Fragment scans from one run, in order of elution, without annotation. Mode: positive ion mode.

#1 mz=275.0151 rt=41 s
186.9917 100
230.9852 90
84.9598 87
158.9967 69
254.0007 52
205.0052 50
143.1200 39
233.0266 37
177.0093 35
227.0229 35
199.0099 22
140.9869 21
248.9944 21
232.9308 20
234.0403 20
257.0301 19
217.0230 18
213.0058 18
243.0015 17
85.0292 17
253.8826 16
186.9762 15
105.0041 15
210.0096 14
244.9893 14
272.0113 14
250.9417 13
130.0511 12
210.9525 11
166.0514 11
229.9776 11
120.9815 11
102.9714 10
185.0310 10
149.9673 10
170.9994 10

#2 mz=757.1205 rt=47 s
280.0124 100
298.0223 56
256.0125 53
265.9973 49
457.0177 36
240.0180 36
226.0022 34
401.0284 28
247.9907 28
238.0024 24
268.0145 23
258.0289 21
234.9938 21
244.0130 19
577.0640 19
281.0168 18
274.0233 18
475.0285 17
322.0281 16
359.0240 15
399.0215 14
338.0239 14
198.0103 14
277.9777 13
262.0069 12
84.9605 11
371.0266 11
254.0007 11
284.0118 10
263.9857 10
253.9782 10
210.0102 10
382.0484 8
212.0247 7
98.9759 7
389.0346 6

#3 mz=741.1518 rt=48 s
382.0754 100
185.0421 60
231.0478 35
437.0409 25
282.0461 24
264.0355 21
383.0799 20
203.0529 17
280.0172 16
419.0315 12
298.0285 10
268.0131 8
265.0370 8
256.0168 7
283.0481 7
262.0241 7
401.0403 6
561.0807 6
186.0486 5
240.0393 4
232.0539 4
459.0420 4
246.0278 4
274.0245 4
266.0000 3
382.0049 3
304.0323 3

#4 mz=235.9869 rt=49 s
84.9598 100
147.0441 56
164.0167 36
102.9703 21
177.0572 16
228.0393 14
89.1074 13
213.9228 12
139.0520 11
136.0219 11
209.0951 10
120.9822 8
179.1089 8
226.0065 7
172.9543 6
148.0488 5
133.0663 4
218.1208 4
136.0401 3
105.0710 3

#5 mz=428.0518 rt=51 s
280.0118 100
382.0449 81
298.0283 73
282.0457 68
256.0125 66
264.0359 50
322.0294 39
238.0025 31
400.0530 25
219.0214 23
384.0526 22
237.0320 20
283.0526 20
240.0391 20
262.0233 17
340.0440 16
274.0263 15
304.0343 15
383.0540 14
265.0411 14
98.9766 13
364.0375 12
281.0190 10
284.0470 9
310.0261 7
324.0415 7
292.0173 7
158.9981 6
201.0089 6
180.0309 5
294.0317 5
177.0087 5
164.0358 5
266.0018 5
336.0339 4
305.0378 4

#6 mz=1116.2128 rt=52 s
280.0122 100
298.0232 58
265.9971 49
256.0130 45
577.0620 43
457.0190 38
226.0028 34
240.0177 31
401.0375 22
258.0291 22
247.9906 21
359.0248 17
399.0207 16
475.0413 15
244.0168 15
238.0061 15
322.0285 15
268.0167 15
338.0254 14
274.0268 13
417.0306 12
578.0758 11
262.0070 11
296.0091 8
281.0195 7
84.9605 6
210.0094 6
128.9868 6
198.0096 6
284.0110 6
419.0424 6
263.9844 6
517.0449 5
389.0325 5
340.0397 5
402.0365 5

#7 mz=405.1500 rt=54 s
180.0291 100
245.1005 56
152.0365 30
198.0425 26
140.0696 13
385.0609 11
384.0545 10
366.0836 8
300.0339 7
181.0351 7
164.0365 7
85.0292 6
235.9663 6
333.6660 6
120.0564 5
104.9932 5
160.0743 5
187.1469 5
84.0819 5
100.0186 5
96.1164 4

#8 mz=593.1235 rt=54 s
382.0748 100
185.0421 67
231.0476 35
383.0862 20
203.0527 16
186.0469 3

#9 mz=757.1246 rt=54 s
280.0126 100
265.9971 53
298.0230 48
256.0128 47
457.0187 46
240.0181 35
226.0062 32
268.0131 26
238.0025 25
401.0289 24
258.0287 24
322.0227 23
247.9870 22
475.0298 21
577.0613 18
417.0236 18
244.0169 16
281.0167 14
262.0013 14
399.0132 13
284.0078 13
274.0277 12
338.0244 12
296.0127 12
359.0265 12
210.0106 11
371.0247 11
198.0103 11
382.0509 11
254.0013 10
263.9856 10
84.9605 10
377.0346 8
350.0244 8
267.0049 8
419.0446 8

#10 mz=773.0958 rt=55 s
252.9668 100
195.9691 86
413.0042 77
241.9787 67
225.9802 65
277.9753 63
234.9900 56
253.9732 45
251.9630 44
414.0168 41
235.9679 41
374.9985 40
207.9724 37
466.0009 37
158.9758 36
269.9740 32
347.0021 31
295.9892 31
223.9680 28
210.9600 26
216.9832 26
396.0095 25
167.9763 25
368.0138 25
398.0218 24
430.9891 24
152.0354 19
319.9878 14
289.9783 13
265.9771 12
213.9825 12
291.9932 12
293.9720 12
144.9593 11
278.9816 10
211.9654 10

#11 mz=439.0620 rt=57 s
163.0391 100
237.0071 39
280.0127 29
240.0180 27
256.0175 21
255.0208 20
429.0789 18
258.0323 16
164.0444 15
298.0285 15
393.0565 13
145.0297 7
411.0652 6
273.0308 6
314.0232 6
227.1299 6
135.0456 6
315.0208 5
128.9866 5
218.9991 5
375.0432 4
333.0347 4
349.0256 4
238.0078 4
143.0029 4
301.1247 4
96.9048 4
274.0293 3

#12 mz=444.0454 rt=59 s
163.0390 100
240.0186 67
256.0130 67
280.0171 66
298.0222 47
258.0289 42
140.0699 37
274.0274 29
296.0120 26
338.0219 21
399.0273 13
98.9762 12
356.0325 11
284.9896 10
237.0313 10
314.0201 9
238.0038 8
278.0005 8
246.1365 8
164.0439 8
85.0288 8
281.0204 8
335.7825 6
383.1263 6
366.9604 6
116.9863 6
360.2605 6
145.0304 6
122.9896 6
76.9640 5

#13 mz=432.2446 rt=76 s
209.1387 100
103.0754 44
272.1140 21
89.0607 15
210.1450 14
133.0877 13
198.0242 9
140.0697 5
147.1032 5
272.0245 4

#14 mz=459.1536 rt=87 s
459.1541 100
140.0681 36
152.0728 21
145.0629 21
86.0610 19
245.0625 18
186.0610 18
269.0632 8
441.1476 6
163.0399 6
312.1042 6
330.1176 5
398.1059 5
145.0524 4
211.0926 4
134.1127 4
85.0213 3
127.0418 3

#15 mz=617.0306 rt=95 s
163.0391 100
454.9978 41
237.0073 39
264.9864 25
150.9914 24
177.0071 18
255.0173 17
131.0015 14
158.9966 12
164.0426 12
282.9973 12
220.9971 12
209.0001 9
436.9956 8
190.9885 8
132.9827 7
169.0044 7
145.0302 7
149.0141 6
456.0104 6
273.0327 6
135.0458 5
202.9893 5
219.0000 5
112.9923 5
247.0155 5
334.9956 5
100.9914 3

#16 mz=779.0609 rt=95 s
237.0070 100
163.0391 92
454.9977 43
255.0174 37
218.9973 21
177.0098 13
409.0072 13
273.0290 12
436.9974 12
264.9908 12
164.0428 11
150.9919 10
220.9974 9
158.9967 9
131.0031 8
293.0378 8
275.0269 7
238.0140 7
145.0298 7
112.9922 6
456.0109 6
236.9853 6
311.0486 6
307.0140 5
283.0019 5
391.0046 5
132.9821 5
427.0237 5
303.0186 4
202.9879 4

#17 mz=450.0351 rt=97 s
255.0175 100
273.0279 78
237.0070 28
202.9863 27
163.0414 24
184.9758 23
321.0289 16
339.0390 15
260.1217 10
256.0212 10
91.0553 9
219.0005 8
259.1230 7
211.0314 7
365.0249 7
274.0360 7
158.9985 6
303.1338 5
254.9932 4
97.0292 4

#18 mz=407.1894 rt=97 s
407.1890 100
163.0391 21
245.1361 7
237.0072 6
135.0441 4
259.1158 3
145.0286 3
255.0208 2
246.1429 1
320.9479 1
117.0348 1
260.1164 1

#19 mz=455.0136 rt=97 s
255.0176 100
237.0071 98
163.0391 77
273.0280 68
219.0003 16
256.0205 15
321.0280 13
238.0138 11
339.0452 10
274.0360 10
158.9988 9
145.0305 8
236.9851 6
211.0302 3
202.9883 3
184.9779 3
275.0270 3
164.0442 3

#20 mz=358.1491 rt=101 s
196.0945 100
358.1483 26
197.0979 10
185.0418 3

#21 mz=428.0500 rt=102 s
240.0180 100
298.0229 39
322.0231 34
280.0123 30
258.0283 27
340.0343 23
222.0076 18
224.0234 18
264.0176 16
241.0211 11
282.0284 10
242.0345 9
84.9598 9
267.1196 9
323.0266 6
299.0264 6
210.0072 5
239.9955 5
281.0164 5
236.0233 4
341.0441 4
239.9842 4
252.0184 4
316.0394 4
194.0123 3
182.0148 3

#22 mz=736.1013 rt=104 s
240.0182 100
147.0442 93
575.1743 87
322.0234 86
572.0573 53
298.0233 53
280.0125 46
340.0349 45
366.0801 43
258.0287 30
391.9927 29
264.0173 27
222.0077 27
224.0237 22
395.1393 20
384.0466 19
282.0330 16
367.0895 16
576.1885 15
210.0102 15
573.0729 14
185.0448 14
323.0325 14
413.1266 13
219.0203 13
242.0367 12
241.0246 12
84.9605 12
119.0501 11
366.0396 8
163.0409 8
177.0565 7
262.0055 7
228.0214 7
556.0829 6
164.0354 6

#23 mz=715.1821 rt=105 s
164.0343 100
147.0442 70
182.0449 62
165.0375 9
163.0395 7
148.0492 6
183.0510 6
119.0504 4

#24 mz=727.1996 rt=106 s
140.0708 100
147.0441 84
139.0630 66
263.0330 61
228.0869 47
338.0645 34
181.0606 29
152.0726 22
150.0550 15
148.0495 14
284.1249 12
390.1392 12
138.0568 9
164.0730 8
209.0257 8
155.0835 7
141.0758 6
124.0079 6
119.0500 6
210.0782 5
148.0767 4
229.0923 4
339.0731 4
264.0401 3
145.0618 3
124.0405 3

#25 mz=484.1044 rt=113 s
248.0529 100
147.0460 28
261.0626 21
85.0290 9
140.0699 6
185.0443 6
411.6896 5
238.0363 5

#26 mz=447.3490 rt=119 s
197.0380 100
224.0554 53
269.0591 40
196.0604 33
194.0446 25
301.0841 22
285.0533 17
166.0499 16
287.0604 16
267.0436 15
242.0657 15
166.0332 12
198.0436 10
373.1059 9
223.0565 8
283.0741 7
181.0394 6
85.0292 6
270.0656 5
212.0582 5
168.0502 5
268.0509 5
149.0255 5
167.0180 4
194.0290 4

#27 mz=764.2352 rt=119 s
194.0448 100
166.0499 92
212.0554 64
195.0483 11
167.0533 8
213.0587 7
85.0285 6
138.0550 5
110.0600 3
123.0440 3

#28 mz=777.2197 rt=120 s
194.0448 100
224.0555 95
166.0499 90
196.0605 59
212.0554 36
242.0659 20
225.0593 13
181.0370 12
195.0483 11
167.0535 8
197.0639 6
153.0544 5
137.0472 5
123.0441 5
110.0601 5
138.0551 4
213.0589 4

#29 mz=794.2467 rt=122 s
224.0555 100
196.0605 63
242.0659 54
194.0449 19
166.0500 18
225.0593 14
212.0554 11
181.0370 11
243.0692 6
197.0640 6
153.0545 4
137.0472 3

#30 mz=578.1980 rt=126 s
203.0816 100
342.1452 26
157.0761 25
204.0852 13
325.1181 13
140.0704 7
214.0711 7
343.1484 7
166.0502 4
578.2037 4
177.0547 4
150.0569 4
138.0569 4
130.0667 4
145.0778 3
158.0816 3

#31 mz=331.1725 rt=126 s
331.1725 100
268.0128 25
84.9599 13
250.0022 11
286.0231 9
208.9998 8
224.0231 5
227.0103 5
236.0031 3
240.0180 3
198.0077 3
269.0161 2
102.9703 2
194.0123 2
242.0339 2
258.0282 2
212.0229 2
185.0426 1
169.0859 1
248.0075 1
179.9991 1
264.0020 1
267.9872 1
304.0385 1
203.0556 1
85.0292 1
287.0311 1
207.1269 1
120.9821 1
113.0972 1
233.9903 1
251.0094 1
153.1289 1

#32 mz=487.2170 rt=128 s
487.2153 100
465.0720 61
447.0616 42
216.0269 29
198.0341 22
254.0238 17
317.0724 13
373.0612 13
466.0758 11
166.0523 11
391.0713 11
84.9599 9
140.0702 9
226.0331 7
448.0657 7
199.0418 6
329.0783 6
238.0036 6
345.0722 6
113.0611 5
86.0975 4
255.0332 4
318.0807 4
465.0085 2
325.1646 2
88.9534 2
227.0396 2
147.0456 2
244.0428 2
374.0691 2

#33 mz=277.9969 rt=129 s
84.9599 100
102.9703 23
120.9809 11
86.0966 10
277.9969 5
240.0176 4
147.0824 3

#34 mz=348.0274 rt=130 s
209.9851 100
239.9963 41
255.9905 39
181.9902 35
265.9747 32
237.9800 21
307.0009 21
212.0013 17
221.9853 15
212.9853 15
151.9796 15
210.9875 12
283.9849 12
95.0493 9
225.9799 9
325.0123 9
164.0367 7
230.9959 7
128.9635 7
90.9480 7
285.9903 7
241.0022 6
250.0061 6
169.9923 6
243.9789 6
113.9649 6
268.0166 5
266.9817 5
222.9599 5
200.0036 5
274.0052 5
227.9994 5
230.0143 4
123.0457 4
209.9571 4
99.9490 4

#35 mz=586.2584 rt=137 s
227.1281 100
209.0810 96
140.0683 76
149.0598 30
181.0862 28
177.0549 28
191.1068 26
569.1252 24
229.1472 17
181.1251 15
211.1358 13
228.1345 12
93.0345 12
191.0732 12
570.1418 12
85.0292 11
551.1255 11
121.0661 11
210.0874 11
161.0618 11
163.1131 9
209.1198 9
245.1411 9
153.0922 6
447.3519 6
127.0400 5
541.2587 5
193.0873 4
109.1016 4
141.0730 4
497.1122 4
111.0454 4
527.1232 4
273.1271 3
479.1014 3

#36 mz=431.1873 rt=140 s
431.1888 100
166.0501 76
194.0451 14
195.0529 6
271.1074 5
226.0718 4
163.0393 3
123.0443 3
269.1352 3
122.0604 3
85.0285 2

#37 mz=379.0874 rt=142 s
169.0473 100
141.0523 56
97.0261 52
113.0210 51
95.0104 48
157.0474 44
96.0183 43
127.0367 39
125.0211 33
379.0897 21
83.0106 18
203.0526 16
128.0448 15
139.0367 12
114.0293 10
216.0270 10
111.0419 9
186.0500 9
107.0104 9
158.0549 8
170.0504 8
155.0317 8
185.0424 7
156.0397 7
151.0368 7
200.0323 6
110.0341 5
168.0395 5
201.0368 5
79.0157 5
251.0953 5
123.0419 5
152.0571 5
218.0416 5
112.0133 5
166.0500 5

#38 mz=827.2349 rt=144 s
409.0977 100
379.0873 43
410.1042 32
185.0449 31
231.0474 28
246.0376 28
113.0225 20
440.1259 20
169.0496 19
157.0495 16
127.0380 13
128.0457 12
97.0272 12
95.0113 12
96.0192 12
141.0534 10
266.9847 7
125.0218 7
409.0475 7
158.0562 6
260.0571 6
230.0446 6
186.0519 6
380.0953 6
168.0409 4
746.4263 4
83.0112 4
218.0441 4
209.9882 4
532.7145 3
403.4860 3
793.7418 3
209.0826 3
237.7958 3
114.0296 3

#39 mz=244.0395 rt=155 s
198.0074 100
179.9969 25
216.0180 15
199.0136 7
166.0522 7
197.0147 6

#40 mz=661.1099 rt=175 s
403.0338 100
413.0182 73
431.0289 68
385.0233 65
487.0545 57
389.0188 36
395.0080 27
469.0460 21
404.0368 21
432.0328 19
177.0553 17
387.0468 16
407.0276 15
488.0576 14
421.0436 13
414.0295 13
367.0196 12
386.0329 12
283.0645 10
633.1274 9
471.0697 9
140.0703 9
396.0177 9
415.0391 9
451.0425 9
311.0580 8
480.1408 8
470.0575 7
401.0261 7
373.0288 7
516.1551 7
375.0426 6
313.0757 4
505.0723 4
369.0344 4
441.0573 4

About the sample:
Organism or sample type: Zea mays
Mass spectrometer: Q-Exactive
Study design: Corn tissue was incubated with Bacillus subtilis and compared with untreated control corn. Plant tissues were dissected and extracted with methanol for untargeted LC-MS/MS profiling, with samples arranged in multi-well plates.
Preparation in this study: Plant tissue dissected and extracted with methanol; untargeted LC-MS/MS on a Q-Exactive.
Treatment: untreated control
Material: corn plant tissue
Extract: methanol
Title: Corn-Bacillus Interaction V
MassIVE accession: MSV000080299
